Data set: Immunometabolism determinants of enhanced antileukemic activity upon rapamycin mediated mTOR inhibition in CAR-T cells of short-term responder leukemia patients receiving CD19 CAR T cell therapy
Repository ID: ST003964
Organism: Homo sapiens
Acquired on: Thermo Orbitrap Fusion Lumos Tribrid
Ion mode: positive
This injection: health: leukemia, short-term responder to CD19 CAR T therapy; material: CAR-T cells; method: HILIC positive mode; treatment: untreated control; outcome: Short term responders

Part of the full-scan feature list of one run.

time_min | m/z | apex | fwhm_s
15.32 | 116.0818 | 2.1e5 | 19
15.32 | 195.1605 | 2.1e5 | 3
15.32 | 183.1605 | 2.1e5 | 5
15.32 | 170.0924 | 2.1e5 | 5
15.32 | 184.1081 | 2.0e5 | 5
15.32 | 208.1192 | 1.9e5 | 4
15.32 | 197.1397 | 1.9e5 | 4
15.32 | 166.1339 | 1.9e5 | 4
15.32 | 142.0611 | 1.8e5 | 5
15.32 | 144.1495 | 1.8e5 | 5
15.32 | 183.0877 | 1.8e5 | 5
15.32 | 198.1350 | 1.8e5 | 5
15.32 | 210.1713 | 1.7e5 | 4
15.32 | 137.1073 | 1.7e5 | 6
15.32 | 185.1034 | 1.7e5 | 5
15.32 | 86.0731 | 1.7e5 | 4
15.32 | 102.0662 | 1.6e5 | 4
15.32 | 134.0712 | 1.6e5 | 3
15.32 | 168.1495 | 1.6e5 | 4
15.32 | 172.1081 | 1.6e5 | 5
15.32 | 222.1351 | 1.5e5 | 3
15.32 | 176.0931 | 1.4e5 | 5
15.32 | 211.1190 | 1.4e5 | 2
15.32 | 218.1400 | 1.4e5 | 4
15.32 | 164.0931 | 1.3e5 | 3
15.32 | 220.1557 | 1.3e5 | 5
15.32 | 199.1553 | 1.3e5 | 4
15.32 | 105.0658 | 1.3e5 | 3
15.32 | 209.1397 | 1.3e5 | 3
15.32 | 180.1132 | 1.2e5 | 3
15.32 | 168.0767 | 1.2e5 | 5
15.32 | 143.1179 | 1.2e5 | 5
15.32 | 175.0979 | 1.2e5 | 3
15.32 | 186.1238 | 1.2e5 | 2
15.32 | 96.0444 | 1.2e5 | 5
15.32 | 187.1190 | 1.1e5 | 4
15.32 | 189.1135 | 1.1e5 | 3
15.32 | 172.1445 | 1.1e5 | 5
15.32 | 132.0767 | 1.1e5 | 5
15.33 | 138.1026 | 1.3e6 | 3
